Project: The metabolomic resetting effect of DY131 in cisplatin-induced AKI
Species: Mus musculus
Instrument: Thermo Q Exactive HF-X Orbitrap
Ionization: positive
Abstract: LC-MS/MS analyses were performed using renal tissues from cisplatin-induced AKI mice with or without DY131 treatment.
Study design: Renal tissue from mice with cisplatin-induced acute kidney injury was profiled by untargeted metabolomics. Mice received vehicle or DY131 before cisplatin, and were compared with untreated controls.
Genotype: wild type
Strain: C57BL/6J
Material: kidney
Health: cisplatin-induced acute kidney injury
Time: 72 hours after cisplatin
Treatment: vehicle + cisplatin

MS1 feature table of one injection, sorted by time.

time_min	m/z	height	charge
0.40	141.1	5.5e4	-
0.40	148.0	4.2e4	-
0.40	239.1	8.0e3	-
0.42	234.0	8.3e4	-
0.42	414.1	8.2e4	-
0.42	251.2	1.1e4	-
0.42	314.2	8.4e3	-
0.43	162.1	1.3e5	-
0.43	147.1	2.7e4	-
0.43	161.1	2.1e4	-
0.43	206.1	2.1e4	-
0.45	74.1	3.7e5	-
0.46	247.1	1.3e5	-
0.46	226.0	1.3e5	-
0.46	110.1	9.5e4	-
0.46	85.1	8.5e4	-
0.46	252.1	6.3e4	-
0.46	156.1	5.4e4	-
0.46	367.3	3.6e4	-
0.48	106.1	3.8e5	-
0.48	151.1	2.3e5	1
0.48	208.2	2.0e5	-
0.48	249.1	2.0e5	-
0.48	231.0	1.5e5	-
0.48	214.0	7.0e4	-
0.49	236.1	2.1e5	-
0.51	908.2	2.3e5	-
0.51	896.8	2.2e5	1
0.51	898.8	2.0e5	1
0.51	920.8	1.7e5	-
0.51	870.8	1.6e5	-
0.51	872.8	1.6e5	1
0.51	844.7	1.1e5	-
0.51	946.8	1.0e5	-
0.51	940.3	7.3e4	-
0.51	832.2	7.0e4	-
0.52	382.0	3.1e5	-
0.52	197.1	3.1e5	1
0.52	308.0	3.0e5	-
0.52	779.2	2.6e5	-
0.52	812.7	2.6e5	1
0.52	665.5	2.4e5	-
0.52	795.6	2.2e5	1
0.52	503.2	2.0e5	-
0.52	662.6	1.3e5	-
0.52	504.1	1.2e5	-
0.52	519.1	9.8e4	-
0.52	264.1	6.9e4	-
0.52	190.1	4.2e4	-
0.54	311.2	3.4e5	-
0.54	428.4	3.4e5	-
0.54	609.5	1.0e5	-
0.54	215.2	3.6e4	-
0.55	636.6	2.5e5	1
0.55	617.5	1.7e5	-
0.55	444.4	1.7e5	-
0.55	781.5	1.4e5	-
0.55	161.1	1.4e5	-
0.55	606.5	8.3e4	-
0.55	290.1	7.9e4	-
0.55	163.1	5.9e4	-
0.55	189.1	4.9e4	-
0.55	757.5	3.5e4	-
0.55	201.2	3.3e4	-
0.57	133.1	2.2e5	-
0.57	616.6	1.9e5	-
0.57	618.6	1.8e5	-
0.57	226.2	1.6e5	1
0.57	329.2	1.3e5	-
0.57	608.5	1.3e5	-
0.57	590.5	1.2e5	-
0.57	562.5	1.0e5	-
0.57	149.1	7.6e4	-
0.57	845.7	5.3e4	-
0.58	403.2	3.5e5	-
0.58	74.1	3.3e5	-
0.58	373.1	2.3e5	-
0.58	284.2	1.6e5	-
0.58	146.0	1.4e5	-
0.58	846.7	8.1e4	-
0.58	225.1	6.5e4	-
0.58	186.1	6.1e4	-
0.58	158.1	5.8e4	-
0.60	324.3	3.8e5	-
0.60	163.9	3.4e5	-
0.60	165.9	2.8e5	-
0.60	105.1	1.4e5	-
0.60	109.1	1.3e5	-
0.60	167.9	1.2e5	-
0.60	421.3	1.1e5	-
0.60	194.2	1.0e5	-
0.60	159.1	6.3e4	-
0.61	415.2	2.5e5	-
0.61	115.1	1.7e5	-
0.61	212.2	1.1e5	-
0.63	363.3	4.2e5	-
0.63	245.2	3.9e5	-
0.63	191.1	3.1e5	-
0.63	858.6	2.9e5	-
0.63	413.3	2.8e5	-
0.67	627.5	1.8e5	-
0.67	96.0	1.1e5	-
0.73	884.5	2.6e5	1
0.73	391.3	1.4e5	-
0.73	470.1	8.9e4	-
0.74	203.1	1.4e5	-
0.76	361.3	3.6e5	-
0.76	140.1	3.5e5	-
0.76	839.6	1.2e5	-
0.76	207.1	8.0e4	-
0.78	137.1	1.7e5	-
0.78	212.2	9.6e4	-
0.78	600.5	4.1e4	-
0.79	189.1	2.2e5	-
0.79	196.1	2.0e5	-
0.81	199.1	3.0e5	-
0.81	127.1	1.9e5	-
0.81	680.5	1.6e5	-
0.81	518.5	9.7e4	-
0.81	142.1	9.4e4	-
0.81	194.2	9.3e4	-
0.81	700.6	8.4e4	-
0.81	682.6	8.0e4	-
0.82	148.0	1.2e5	-
0.82	167.2	1.1e5	-
0.82	113.1	7.1e4	-
0.84	212.2	3.0e5	-
0.84	140.1	2.9e5	-
0.84	99.1	1.5e5	-
0.84	143.1	7.9e4	-
0.84	236.1	3.8e4	-
0.85	116.1	2.9e5	-
0.85	95.1	2.5e5	-
0.85	233.1	1.7e5	-
0.85	144.1	9.2e4	-
0.85	98.1	8.3e4	-
0.85	129.1	6.5e4	-
0.85	243.1	5.1e4	-
0.85	226.2	4.0e4	-
0.87	158.1	1.7e5	-
0.87	141.1	9.3e4	-
0.87	94.1	8.9e4	-
0.88	599.5	8.5e4	-
0.88	96.0	4.9e4	-
0.90	352.0	6.3e4	-
0.90	222.1	5.6e4	-
0.90	160.0	4.6e4	-
0.91	169.1	1.9e5	-
0.91	138.1	1.8e5	-
0.91	100.1	1.7e5	-
0.91	153.1	8.6e4	-
0.93	354.0	9.0e4	-
0.94	81.0	3.2e5	-
0.94	91.0	1.0e5	-
0.94	330.3	9.9e4	-
0.96	208.2	3.0e5	-
0.96	85.1	1.4e5	-
0.97	89.1	2.7e5	-
0.97	215.1	2.3e5	-
0.97	206.1	9.9e4	-
0.99	627.5	2.5e5	-
0.99	599.5	1.5e5	-
1.00	771.6	3.4e5	-
1.00	140.1	3.3e5	-
1.00	300.3	3.0e5	-
1.00	878.6	2.4e5	-
1.00	79.0	2.0e5	-
1.02	781.6	4.0e5	-
1.02	96.0	3.5e5	-
1.02	282.3	3.2e5	-
1.02	603.5	2.8e5	-
1.02	118.1	2.4e5	-
1.02	601.5	2.2e5	-
1.03	280.3	2.2e5	-
1.03	298.3	1.5e5	-
1.03	858.6	1.5e5	-
1.03	88.1	1.1e5	-
1.06	772.5	4.2e5	-
1.06	730.5	3.5e5	-
1.06	575.5	2.7e5	-
1.06	169.1	2.4e5	-
1.08	83.1	3.3e5	-
1.08	344.3	2.5e5	-
1.09	706.5	1.2e5	-
1.09	167.1	1.2e5	-
1.09	702.5	9.7e4	-
1.11	171.1	1.6e5	-
1.11	256.3	1.6e5	-
1.11	137.0	1.1e5	-
1.12	109.1	1.8e5	-
1.12	717.5	7.0e4	-
1.14	144.1	1.1e5	-
1.14	330.2	8.3e4	-
1.14	628.5	6.8e4	-
1.15	181.0	7.7e4	-
1.15	149.1	6.0e4	-
1.18	143.1	8.9e4	-
1.18	142.1	7.8e4	-
1.21	88.1	2.8e5	-
1.23	187.1	5.3e4	-
1.24	700.6	1.2e5	-
1.24	98.1	7.0e4	-
1.26	191.1	1.3e5	-
1.27	86.1	4.2e5	-
1.27	99.1	1.7e5	-
1.27	100.1	9.8e4	-
1.27	288.3	8.0e4	-
1.27	232.1	7.6e4	-
1.27	162.1	6.8e4	-
1.27	160.1	6.5e4	-
1.27	96.0	6.5e4	-
1.29	171.1	1.7e5	-
1.29	85.1	1.5e5	-
1.30	856.6	1.7e5	-
1.30	879.6	6.4e4	-
1.32	778.6	3.3e5	-
1.32	129.1	2.9e5	-
1.32	89.1	1.1e5	-
1.33	127.1	3.5e5	-
1.33	206.1	2.3e5	-
1.33	838.6	1.7e5	-
1.33	82.1	1.2e5	-
1.33	95.1	1.2e5	-
1.33	352.2	1.0e5	-
1.33	132.1	9.5e4	-
1.35	777.6	2.1e5	-
1.35	623.5	6.4e4	-
1.36	390.3	1.9e5	-
1.38	140.1	2.5e5	-
1.39	385.3	1.2e5	-
1.41	747.6	1.5e5	-
1.41	224.1	1.1e5	-
1.41	142.1	1.1e5	-
1.44	700.5	8.5e4	-
1.45	99.1	1.3e5	-
1.45	194.2	1.1e5	-
1.45	858.6	7.5e4	-
1.48	753.6	1.7e5	-
1.48	167.2	1.2e5	-
1.48	207.2	7.1e4	-
1.50	144.1	3.5e5	-
1.50	777.6	1.2e5	-
1.50	132.1	8.9e4	-
1.51	95.0	9.0e4	-
1.53	752.6	4.0e5	-
1.53	727.5	1.5e5	-
1.56	183.1	1.8e5	-
1.56	90.1	1.5e5	-
1.59	773.5	1.1e5	-
1.61	81.0	1.8e5	-
1.62	126.1	3.5e5	-
1.62	82.1	1.1e5	-
1.64	99.1	2.5e5	-
1.64	121.1	1.4e5	-
1.70	140.1	3.5e5	-
1.71	296.1	1.9e5	-
1.71	142.1	8.5e4	-
1.71	116.1	6.4e4	-
1.73	143.1	6.9e4	-
1.74	150.1	2.7e5	-
1.74	236.1	4.7e4	-
1.77	86.1	3.7e5	-
1.80	753.6	1.6e5	-
1.80	120.1	1.4e5	-
1.80	89.1	8.6e4	-
1.82	256.3	3.2e5	1
1.83	779.6	1.3e5	-
1.83	727.5	1.1e5	-
1.85	199.1	6.6e4	-
1.88	168.1	6.6e4	-
1.89	781.6	4.0e5	-
1.89	74.1	2.8e5	-
1.89	89.1	8.7e4	-
1.91	813.6	2.8e5	-
1.91	95.0	1.1e5	-
1.91	94.1	1.1e5	-
1.91	222.0	7.3e4	-
1.95	84.1	3.8e5	-
1.95	85.1	1.4e5	-
1.95	143.1	4.8e4	-
1.97	90.0	1.5e5	-
1.97	628.5	1.1e5	-
1.97	623.5	9.5e4	-
1.98	771.6	2.8e5	1
1.98	241.1	1.0e5	-
2.00	130.1	1.7e5	-
2.00	127.1	9.1e4	-
2.00	583.5	5.3e4	-
2.01	95.1	2.2e5	-
2.03	226.2	1.1e5	-
2.03	337.3	9.8e4	-
2.04	118.1	1.1e5	-
2.04	194.2	1.1e5	-
2.06	74.1	2.5e5	-
2.07	726.5	3.2e5	-
2.07	625.5	1.5e5	-
2.07	339.3	6.6e4	-
2.10	137.0	9.1e4	-
2.13	754.5	2.3e5	-
2.13	232.1	1.6e5	-
2.15	244.3	4.1e5	-
2.15	302.3	4.1e5	-
2.15	727.5	2.0e5	-
2.15	599.5	2.0e5	1
2.15	700.5	1.9e5	-
2.15	731.5	1.9e5	-
2.15	285.1	1.7e5	-
2.15	838.6	1.1e5	-
2.15	71.2	4.1e4	-
2.16	208.2	2.7e5	-
2.16	166.1	7.0e4	-
2.16	82.1	5.1e4	-
2.16	91.5	4.0e4	-
2.18	167.1	1.7e5	-
2.18	337.3	8.8e4	-
2.18	207.2	6.5e4	-
2.22	795.6	2.8e5	-
2.22	85.1	1.2e5	-
2.22	204.1	8.6e4	-
2.24	74.1	2.4e5	-
2.24	773.6	1.2e5	-
2.25	139.0	3.3e5	-
2.25	137.0	2.5e5	-
2.25	813.6	1.9e5	-
2.25	251.1	1.3e5	-
2.25	749.5	6.2e4	-
2.25	163.0	5.7e4	-
2.30	720.6	2.3e5	-
2.30	339.2	4.2e4	-
2.32	140.1	2.4e5	-
2.32	90.1	2.2e5	-
2.32	601.5	8.9e4	-
2.32	701.5	6.6e4	-
2.32	260.1	5.0e4	-
2.33	368.4	2.7e5	-
2.33	772.6	2.1e5	-
2.33	702.5	1.9e5	1
2.33	211.1	1.4e5	-
2.33	755.5	1.2e5	-
2.33	118.1	6.3e4	-
2.33	80.0	5.3e4	-
2.33	173.1	5.1e4	-
2.35	603.5	6.9e4	-
2.36	366.3	1.6e5	-
2.36	719.6	1.0e5	-
2.36	98.1	8.0e4	-
2.36	116.1	7.0e4	-
2.36	692.6	5.4e4	-
2.36	156.1	3.5e4	-
2.38	86.1	1.6e5	-
2.38	89.1	1.1e5	-
2.38	714.5	7.6e4	-
2.38	141.1	5.5e4	-
2.39	717.5	2.4e5	-
2.39	81.0	1.4e5	-
2.39	340.3	9.2e4	-
2.41	718.6	2.4e5	-
2.41	721.6	9.6e4	-
2.41	82.0	3.5e4	-
2.42	212.2	1.3e5	-
2.42	260.1	1.0e5	-
2.42	704.5	9.1e4	-
2.42	159.1	4.6e4	-
2.42	164.1	3.7e4	-
2.44	207.2	7.6e4	-
2.45	132.1	8.5e4	-
2.45	398.8	8.4e4	-
2.45	167.1	8.2e4	-
2.45	575.5	7.7e4	-
2.45	85.1	7.2e4	-
2.48	140.1	2.4e5	-
2.48	100.1	1.5e5	-
2.48	94.1	9.8e4	-
2.48	326.1	8.2e4	-
2.48	303.1	8.0e4	-
2.48	118.1	6.4e4	-
2.48	199.2	6.1e4	-
2.48	456.1	3.3e4	-
2.50	171.1	1.6e5	-
2.50	260.1	1.3e5	-
2.50	180.1	1.2e5	-
2.50	258.1	6.7e4	-
2.50	360.3	4.2e4	-
2.50	220.1	4.2e4	-
2.50	298.1	3.7e4	-
2.51	143.1	7.8e4	-
2.51	438.4	4.5e4	-
2.53	99.1	2.5e5	-
2.53	144.1	1.3e5	-
2.53	337.3	9.9e4	-
2.53	205.1	8.2e4	-
2.53	340.1	7.2e4	-
2.53	576.5	4.0e4	-
2.53	82.1	3.4e4	-
2.54	138.1	2.2e5	-
2.54	162.1	1.4e5	-
2.54	247.1	1.1e5	-
2.54	127.1	7.0e4	-
2.54	168.1	3.9e4	-
2.54	202.1	3.7e4	-
